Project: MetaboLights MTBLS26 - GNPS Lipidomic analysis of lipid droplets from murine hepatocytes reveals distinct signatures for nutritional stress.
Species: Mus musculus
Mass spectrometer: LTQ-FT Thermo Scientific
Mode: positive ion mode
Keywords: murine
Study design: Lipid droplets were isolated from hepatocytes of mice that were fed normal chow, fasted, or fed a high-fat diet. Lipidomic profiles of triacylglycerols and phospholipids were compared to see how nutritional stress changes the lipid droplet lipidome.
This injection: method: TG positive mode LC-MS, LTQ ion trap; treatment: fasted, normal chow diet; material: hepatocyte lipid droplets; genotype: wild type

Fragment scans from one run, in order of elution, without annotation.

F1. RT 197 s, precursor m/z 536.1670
peak_mz: 280.9953 298.6872 502.8327 518.7198 519.2758
Intensity: 68 5 36 100 20

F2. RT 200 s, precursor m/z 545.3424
peak_mz: 184.0659 185.0591 526.2855 527.3110
Intensity: 75 15 11 100

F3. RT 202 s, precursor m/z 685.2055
peak_mz: 222.1905 341.0624 342.0947 355.0984 356.0482 411.2390 428.9514 430.0300
Intensity: 4 31 19 11 11 5 40 100

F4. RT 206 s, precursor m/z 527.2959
peak_mz: 385.2733 386.2275 509.1275
Intensity: 12 100 38

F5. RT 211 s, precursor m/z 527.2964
peak_mz: 312.2070 385.1901 386.2134 492.4138 509.1269
Intensity: 4 12 100 6 73

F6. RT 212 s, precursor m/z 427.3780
peak_mz: 129.1496 185.1612 268.9641 287.0312 315.1021 358.8941 381.0046 409.3629
Intensity: 51 7 100 41 10 4 4 6

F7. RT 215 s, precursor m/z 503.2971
peak_mz: 221.1096 270.2659 281.0295 341.0045 361.4161 362.3141 415.0044 434.7645 442.1482 443.3717 457.0794 460.2762 485.1192
Intensity: 7 6 60 4 4 65 9 3 7 3 4 4 100

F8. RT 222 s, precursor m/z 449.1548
peak_mz: 236.0239 313.2223 380.8001 402.8522 431.3785 432.0807 433.0173
Intensity: 100 11 12 11 4 5 12

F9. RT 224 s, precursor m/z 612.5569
peak_mz: 221.2063 267.1086 269.0270 281.0029 283.0841 341.2602 354.9909 355.9869 357.0164 372.9720 544.4269 577.4982 578.6518 595.5121
Intensity: 5 4 3 3 4 5 56 31 100 4 5 5 5 5

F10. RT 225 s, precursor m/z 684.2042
peak_mz: 267.0489 340.9835 355.0567 428.9626
Intensity: 3 29 22 100

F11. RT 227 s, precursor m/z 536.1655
peak_mz: 280.9978 467.8812 502.3295 502.8895 518.5997 519.1178
Intensity: 61 4 4 55 100 45

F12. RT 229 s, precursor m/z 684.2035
peak_mz: 221.1769 267.0106 281.0710 341.0084 355.0876 428.4477 428.9897
Intensity: 8 3 4 43 18 5 100

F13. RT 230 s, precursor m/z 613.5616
peak_mz: 221.2269 268.1028 280.8632 282.0800 284.2624 340.2316 355.0364 356.0363 357.0121 358.0663 452.2653 544.7311 545.2777 595.8152
Intensity: 7 6 8 6 6 6 45 66 100 90 6 7 14 13

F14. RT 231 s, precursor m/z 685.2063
peak_mz: 267.0178 281.0903 341.0692 342.0381 355.1390 356.0811 411.2948 428.9923 430.0464 502.8715 523.4212 548.7586 616.8663 638.6675
Intensity: 6 4 26 14 16 14 17 57 100 4 6 5 9 5

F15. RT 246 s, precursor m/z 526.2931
peak_mz: 184.1885 184.9943 311.1647 385.2066 465.2662 483.3510 491.3177 507.3320 508.1759 509.1804
Intensity: 10 4 7 59 10 4 17 19 100 11

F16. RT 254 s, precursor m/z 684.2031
peak_mz: 267.0133 280.9492 341.0335 355.0843 429.0396 444.9482
Intensity: 5 4 27 20 100 7

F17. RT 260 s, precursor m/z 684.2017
peak_mz: 221.1905 281.0348 340.9713 355.1122 428.9482
Intensity: 4 4 26 18 100

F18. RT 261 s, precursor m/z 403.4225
peak_mz: 165.1767 209.0475 219.0098 241.1962 272.9976 283.1374 329.0412 334.8721 335.9919 342.9949 344.8790 376.3653 385.2460 385.9740
Intensity: 9 15 13 10 7 15 31 100 13 7 28 7 36 12

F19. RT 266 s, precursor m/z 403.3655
peak_mz: 175.1528 192.9592 209.0503 266.0540 274.9952 276.8737 284.1717 319.3082 328.7483 334.8347 335.8555 345.3633 357.2008 385.1164
Intensity: 24 6 5 7 10 12 71 5 45 100 12 7 28 54

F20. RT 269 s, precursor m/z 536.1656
peak_mz: 281.0449 298.8067 490.2427 502.8581 518.7393
Intensity: 51 6 8 36 100

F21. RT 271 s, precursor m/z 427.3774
peak_mz: 129.1391 141.0802 147.0318 251.3140 269.0384 276.9697 287.0668 290.8869 315.1806 324.2831 334.0918 358.9584 409.3432 418.1957
Intensity: 53 8 7 7 100 3 38 7 5 11 4 14 15 3

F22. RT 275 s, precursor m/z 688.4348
peak_mz: 177.0154 356.7719 359.2299 428.9607 431.0420 433.0524 468.0418 547.4153 619.6046 620.6925 627.6749 629.2238 653.7626 671.3594
Intensity: 20 15 14 11 63 72 15 12 29 46 11 15 12 100

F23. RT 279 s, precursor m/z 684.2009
peak_mz: 267.0563 340.9308 355.1140 428.9262
Intensity: 6 30 23 100

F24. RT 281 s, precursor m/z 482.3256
peak_mz: 341.2967 464.1463 465.2274
Intensity: 100 94 41

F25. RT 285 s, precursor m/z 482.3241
peak_mz: 341.2404 464.0963 465.1230
Intensity: 100 77 27

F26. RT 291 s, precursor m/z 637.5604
peak_mz: 184.0909 433.2727 500.8306 507.4091 525.1818 569.0809 570.0223 579.4232 590.8641 592.0000 602.5133 618.9091 619.9091 620.6061
Intensity: 5 4 33 10 5 79 22 43 16 4 100 5 5 79

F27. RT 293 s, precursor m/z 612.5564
peak_mz: 221.1698 267.0173 268.9922 280.9950 282.1606 313.2349 339.1217 341.2844 355.0148 356.0230 357.0012 577.3367 578.7636 594.9706
Intensity: 5 5 7 6 4 7 7 8 67 44 100 5 4 5

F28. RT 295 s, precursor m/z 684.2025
peak_mz: 221.1289 281.1759 340.9206 354.9612 428.9634
Intensity: 3 6 37 22 100

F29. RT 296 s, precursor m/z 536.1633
peak_mz: 280.9859 467.9444 502.8484 518.8057
Intensity: 56 4 33 100

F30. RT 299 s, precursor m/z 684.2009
peak_mz: 221.1804 266.9764 281.1361 340.9437 354.9804 428.9476
Intensity: 3 4 4 28 23 100

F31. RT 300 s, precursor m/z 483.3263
peak_mz: 341.3153 342.3747 347.1013 414.9247 422.1816 465.1046 466.3438
Intensity: 7 57 9 16 5 100 10

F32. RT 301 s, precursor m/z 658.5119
peak_mz: 265.2717 314.9578 459.1726 532.1786 589.9221 612.9156 640.7941 641.3822
Intensity: 4 4 10 4 9 5 10 100

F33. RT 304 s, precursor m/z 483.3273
peak_mz: 341.3144 342.3377 346.8466 414.7036 415.2648 465.1632 466.2892
Intensity: 10 48 4 8 3 100 14

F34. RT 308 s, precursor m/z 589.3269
peak_mz: 355.1818 393.7273 452.8703 477.2301 497.5935 503.5082 520.8295 529.1396 530.8598 543.2395 544.1818 571.1776 571.7148 573.2235
Intensity: 7 8 15 11 19 13 100 14 12 24 7 52 26 13

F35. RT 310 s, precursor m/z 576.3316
peak_mz: 235.2876 263.2690 307.1715 313.2419 319.2380 396.9261 507.8681 531.0792
Intensity: 10 7 5 8 14 6 3 100

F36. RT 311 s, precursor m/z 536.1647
peak_mz: 281.0172 502.8505 518.7817
Intensity: 56 41 100

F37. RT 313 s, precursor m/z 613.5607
peak_mz: 163.1914 269.0565 313.2429 340.3946 355.0088 355.9975 356.9536 358.1042 372.9937 476.7699 487.2615 544.7509 595.4625 596.4222
Intensity: 7 13 7 7 47 80 100 99 6 17 14 28 16 11

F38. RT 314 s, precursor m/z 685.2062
peak_mz: 267.1922 281.8873 341.0291 342.0232 354.9723 356.1624 411.3502 429.0456 429.9667 439.3808 616.7147 667.1497
Intensity: 5 3 27 15 7 6 6 53 100 6 12 4

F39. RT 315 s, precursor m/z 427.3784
peak_mz: 111.0495 129.1512 140.9334 173.0916 185.1754 241.0727 268.9117 286.9923 311.1375 315.1420 358.9098 359.8972 369.0806 409.3553
Intensity: 19 54 4 4 3 4 100 42 23 3 10 4 66 7

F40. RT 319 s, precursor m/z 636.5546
peak_mz: 184.1775 307.0393 410.7657 477.3664 510.0174 555.6816 567.5637 568.1427 568.9515 577.6018 601.5095 619.3893
Intensity: 25 5 4 9 17 5 9 16 4 5 65 100

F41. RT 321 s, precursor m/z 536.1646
peak_mz: 281.0008 298.3223 502.9471 518.7903
Intensity: 52 4 29 100

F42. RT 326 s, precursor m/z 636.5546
peak_mz: 184.0448 337.3177 339.4146 496.6846 500.7705 551.6903 568.0449 568.7274 575.9536 591.3700 601.6109 618.1384 619.3651
Intensity: 4 6 15 4 5 6 28 4 4 8 58 4 100

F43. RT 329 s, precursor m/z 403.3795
peak_mz: 175.1793 187.8663 266.9337 277.0904 284.3130 284.8652 317.9549 334.9898 343.2844 345.2227 358.8089 384.8607 385.4018 386.3201
Intensity: 8 4 33 7 5 4 6 100 37 27 9 4 10 5

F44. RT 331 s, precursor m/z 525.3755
peak_mz: 184.0734 184.9936 456.8145 468.9846 507.4376
Intensity: 20 5 12 4 100

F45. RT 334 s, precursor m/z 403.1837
peak_mz: 175.2256 190.0264 249.1907 267.0014 283.1824 284.3009 286.9980 313.1462 334.8713 345.3529 360.7693 361.4071 371.0366 385.1590
Intensity: 11 34 8 18 100 35 7 10 88 10 5 5 18 23

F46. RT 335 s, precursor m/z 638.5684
peak_mz: 263.2281 339.2191 341.3333 365.1399 449.3163 477.6733 502.3292 534.7684 570.0330 581.4048 582.3034 602.9608 603.4977 621.2589
Intensity: 8 19 87 33 3 4 17 3 15 4 100 3 14 7

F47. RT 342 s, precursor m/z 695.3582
peak_mz: 397.3595 407.7111 421.4205 450.4021 494.4983 547.6000 568.9624 569.4984 575.3833 577.2810 580.4143 627.3003 631.0497 659.7273
Intensity: 35 11 64 12 21 15 13 11 71 21 15 100 14 6

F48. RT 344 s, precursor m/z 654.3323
peak_mz: 355.3143 465.4008 493.7310 517.5941 585.6829 637.2359
Intensity: 10 10 5 4 12 100

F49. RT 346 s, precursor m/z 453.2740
peak_mz: 316.9176 325.2930 337.0750 384.8289 394.9912 397.1601
Intensity: 8 4 10 9 100 10

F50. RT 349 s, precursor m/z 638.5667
peak_mz: 245.2882 339.2675 341.2864 365.2910 367.3557 508.0427 569.9070 570.8724 581.2412 582.2900 592.1050 603.5140 621.0855
Intensity: 5 7 35 14 8 4 4 5 7 100 3 9 13

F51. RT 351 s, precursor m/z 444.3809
peak_mz: 227.0909 286.1238 293.0538 307.9483 311.3324 375.7110 376.6516 398.2210 399.0493 401.9647 404.0000 409.3612 426.1364 427.2484
Intensity: 8 13 15 15 43 43 100 12 17 14 7 28 12 96

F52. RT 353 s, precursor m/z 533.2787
peak_mz: 213.2267 227.2727 366.9963 396.8372 406.1818 406.9074 433.3695 450.7656 464.8663 470.1818 486.8007 487.5906 498.6690 514.1323
Intensity: 6 4 11 57 5 10 11 8 100 4 28 7 10 7

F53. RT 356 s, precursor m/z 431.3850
peak_mz: 163.2017 173.1406 175.1446 198.2293 209.1662 226.1455 226.9256 228.2238 243.7921 294.8546 343.0290 362.1806 362.7785 413.1661
Intensity: 7 29 19 8 13 10 11 21 100 16 16 8 62 5

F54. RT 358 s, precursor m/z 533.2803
peak_mz: 251.1335 290.8967 396.9370 407.8203 409.7817 417.9513 433.1748 448.7223 451.8685 464.7979 473.1347 477.4083 487.3446 515.0928
Intensity: 8 14 60 14 10 10 13 13 12 100 11 9 16 15

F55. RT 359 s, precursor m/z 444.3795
peak_mz: 283.1322 308.0010 308.7761 325.2925 342.2740 376.0338 376.9292 387.6795 398.0531 398.9568 404.7746 409.4926 426.2112 427.1268
Intensity: 8 13 19 19 20 69 53 11 8 17 7 26 21 100

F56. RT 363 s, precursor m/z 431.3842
peak_mz: 117.1211 173.1155 175.1392 191.1356 209.1784 226.1603 226.9929 228.2593 243.2875 244.0349 343.0228 362.6639 373.2540 384.7753
Intensity: 8 35 57 10 14 9 16 34 27 100 21 76 17 7

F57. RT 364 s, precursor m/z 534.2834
peak_mz: 309.0000 320.9493 355.9091 397.6867 417.3296 434.2321 435.0000 456.4922 462.2226 465.9793 466.9513 473.9604 480.1818 516.8949
Intensity: 30 13 6 12 15 57 6 20 18 100 55 18 6 38

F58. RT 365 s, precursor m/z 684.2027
peak_mz: 221.0211 267.1151 341.0317 354.9800 410.3666 428.9138
Intensity: 4 4 35 24 3 100

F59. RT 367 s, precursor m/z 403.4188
peak_mz: 190.1528 255.1282 266.9514 276.8940 284.2173 312.9572 329.0745 334.8121 342.9565 344.0022 345.0257 359.1210 385.0535 385.7338
Intensity: 9 4 23 15 11 3 8 100 5 7 8 6 22 7

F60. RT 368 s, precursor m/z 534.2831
peak_mz: 133.0909 285.2323 341.4143 355.3995 433.0909 452.4175 465.9369 476.4589 487.9034 489.5455 498.4063 515.8196 516.3214 517.1421
Intensity: 7 11 20 15 7 14 100 27 24 5 12 20 21 42
